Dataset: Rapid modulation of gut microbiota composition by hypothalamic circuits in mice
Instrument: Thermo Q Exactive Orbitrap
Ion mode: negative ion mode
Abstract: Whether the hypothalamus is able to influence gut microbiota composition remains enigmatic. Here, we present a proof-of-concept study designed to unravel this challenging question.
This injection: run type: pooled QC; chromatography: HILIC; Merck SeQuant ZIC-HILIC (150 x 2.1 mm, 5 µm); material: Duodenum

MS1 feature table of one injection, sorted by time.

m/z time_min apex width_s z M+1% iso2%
183.005 30.82 1.4e5 32 - - -
119.950 30.82 4.9e4 19 - - -
203.036 30.82 2.7e4 94 - - -
219.015 30.82 2.6e4 26 - - -
182.959 30.82 2.6e4 35 - - -
183.018 30.82 2.4e4 61 - - -
137.012 30.82 2.3e4 42 - - -
157.052 30.82 2.2e4 55 - - -
320.842 30.82 2.2e4 26 - - -
112.992 30.88 7.9e4 23 - - -
293.179 30.88 3.2e4 49 - - -
113.985 30.88 2.7e4 19 - - -
172.099 30.88 2.3e4 45 - - -
187.062 30.88 2.2e4 39 - - -
148.016 30.88 2.0e4 29 - - -
182.998 30.93 3.4e5 49 - - -
140.987 30.93 6.9e4 39 - - -
146.973 30.93 6.0e4 36 - - -
86.997 30.93 2.5e4 103 - - -
120.929 30.93 2.4e4 55 - - -
152.011 30.93 2.3e4 39 - - -
195.977 30.93 2.2e4 49 - - -
74.940 30.93 1.8e4 68 - - -
69.999 30.93 1.8e4 32 - - -
91.028 30.98 1.6e5 58 - - -
168.031 30.98 3.3e4 94 - - -
91.022 30.98 2.4e4 26 - - -
187.026 30.98 2.2e4 52 - - -
200.032 31.04 3.2e4 23 - - -
90.992 31.04 3.0e4 26 - - -
145.016 31.04 2.6e4 36 - - -
194.990 31.09 3.3e4 106 - - -
143.036 31.09 2.8e4 39 - - -
154.920 31.09 2.8e4 65 - - -
229.020 31.09 2.7e4 26 - - -
158.992 31.09 2.6e4 55 - - -
132.022 31.09 2.2e4 39 - - -
117.057 31.09 2.2e4 39 - - -
177.914 31.09 2.0e4 90 - - -
222.903 31.09 1.9e4 23 - - -
91.002 31.15 6.3e5 16 - - -
229.016 31.15 3.3e4 49 - - -
350.126 31.15 2.4e4 45 - - -
94.012 31.15 2.4e4 20 - - -
227.093 31.15 2.3e4 29 - - -
182.976 31.20 7.6e4 42 - - -
137.000 31.20 5.9e4 23 - - -
101.025 31.20 3.7e4 129 - - -
128.995 31.20 2.2e4 32 - - -
124.042 31.20 2.2e4 55 - - -
331.919 31.20 2.1e4 29 - - -
82.972 31.26 5.0e5 29 - - -
83.025 31.26 4.4e5 26 - - -
182.998 31.26 3.1e5 36 - - -
291.899 31.26 3.1e4 68 - - -
104.036 31.26 3.1e4 78 - - -
191.108 31.26 2.7e4 107 - - -
423.275 31.26 2.6e4 42 - - -
97.005 31.26 2.4e4 42 - - -
74.940 31.26 2.3e4 90 - - -
267.021 31.26 2.2e4 78 - - -
307.873 31.26 2.2e4 45 - - -
183.005 31.31 1.3e5 29 - - -
149.989 31.31 4.2e4 78 - - -
120.022 31.31 3.6e4 81 - - -
213.911 31.31 3.2e4 81 - - -
245.947 31.31 2.8e4 39 - - -
127.005 31.31 2.5e4 19 - - -
117.930 31.31 2.3e4 97 - - -
182.971 31.36 4.0e4 36 - - -
280.854 31.36 2.6e4 16 - - -
179.022 31.36 2.4e4 19 - - -
193.088 31.36 2.3e4 42 - - -
148.030 31.36 1.9e4 29 - - -
66.010 31.42 4.2e5 23 - - -
229.089 31.42 3.2e4 26 - - -
229.938 31.42 2.6e4 55 - - -
133.997 31.42 2.4e4 84 - - -
247.989 31.42 2.0e4 42 - - -
156.032 31.47 3.2e4 71 - - -
187.109 31.47 2.9e4 74 - - -
182.982 31.53 3.9e5 35 - - -
137.000 31.53 6.2e4 32 - - -
161.877 31.53 2.9e4 23 - - -
84.029 31.53 2.2e4 113 - - -
90.987 31.53 2.1e4 39 - - -
331.150 31.53 1.8e4 26 - - -
115.041 31.53 1.6e4 23 - - -
82.972 31.58 5.0e5 16 - - -
313.098 31.58 2.7e4 100 - - -
132.986 31.63 2.2e4 45 - - -
266.151 31.63 2.2e4 32 - - -
204.933 31.63 2.2e4 36 - - -
124.005 31.63 1.3e4 29 - - -
182.998 31.69 3.1e5 32 - - -
229.013 31.69 5.5e4 78 - - -
175.062 31.69 2.2e4 35 - - -
157.873 31.69 2.0e4 52 - - -
132.993 31.74 7.6e5 36 - - -
92.011 31.74 4.3e4 55 - - -
121.042 31.74 3.2e4 90 - - -
183.005 31.79 1.1e5 19 - - -
144.047 31.79 2.8e4 78 - - -
382.131 31.79 2.7e4 19 - - -
166.055 31.79 2.4e4 42 - - -
94.017 31.85 3.0e4 32 - - -
211.036 31.85 2.7e4 48 - - -
137.968 31.85 1.9e4 32 - - -
160.016 31.85 1.9e4 29 - - -
390.854 31.85 1.8e4 26 - - -
177.042 31.90 3.2e4 32 - - -
119.026 31.90 2.4e4 71 - - -
143.036 31.90 2.3e4 52 - - -
83.025 31.96 4.4e5 39 - - -
138.032 31.96 1.1e5 100 - - -
119.036 31.96 3.2e4 132 - - -
201.125 31.96 2.3e4 52 - - -
183.042 31.96 2.0e4 32 - - -
91.027 32.01 1.7e5 42 - - -
514.283 32.01 3.3e4 61 - - -
187.027 32.01 3.0e4 36 - - -
152.011 32.01 2.5e4 42 - - -
216.881 32.01 2.4e4 19 - - -
94.012 32.01 2.4e4 29 - - -
403.307 32.01 2.3e4 52 - - -
182.961 32.01 2.2e4 45 - - -
289.068 32.06 3.4e4 71 - - -
183.013 32.06 2.9e4 32 - - -
101.982 32.06 2.7e4 87 - - -
191.108 32.06 2.4e4 26 - - -
374.880 32.06 2.0e4 52 - - -
91.015 32.12 3.5e4 16 - - -
204.933 32.12 3.1e4 29 - - -
350.126 32.12 2.9e4 42 - - -
401.899 32.12 1.8e4 32 - - -
91.002 32.17 6.1e5 42 - - -
112.983 32.17 6.4e4 55 - - -
151.052 32.17 2.8e4 55 - - -
113.037 32.17 2.0e4 23 - - -
137.000 32.22 6.2e4 13 - - -
197.044 32.22 3.0e4 48 - - -
201.802 32.22 2.5e4 19 - - -
316.911 32.22 1.5e4 36 - - -
83.025 32.28 4.0e5 26 - - -
164.892 32.28 2.9e4 71 - - -
247.989 32.28 2.1e4 36 - - -
132.993 32.33 7.1e5 13 - - -
90.981 32.33 1.5e5 13 - - -
194.990 32.33 3.1e4 52 - - -
113.026 32.33 2.9e4 55 - - -
160.063 32.33 2.9e4 152 - - -
176.039 32.33 1.8e4 32 - - -
91.010 32.39 7.7e4 26 - - -
175.062 32.39 2.4e4 23 - - -
68.014 32.44 2.8e4 162 - - -
167.011 32.44 2.7e4 42 - - -
213.911 32.44 2.7e4 19 - - -
263.891 32.49 2.7e4 23 - - -
164.840 32.55 2.4e4 39 - - -
229.089 32.60 3.8e4 61 - - -
91.019 32.60 3.3e4 78 - - -
137.000 32.66 6.6e4 26 - - -
84.029 32.66 2.4e4 26 - - -
363.835 32.77 2.6e4 19 - - -
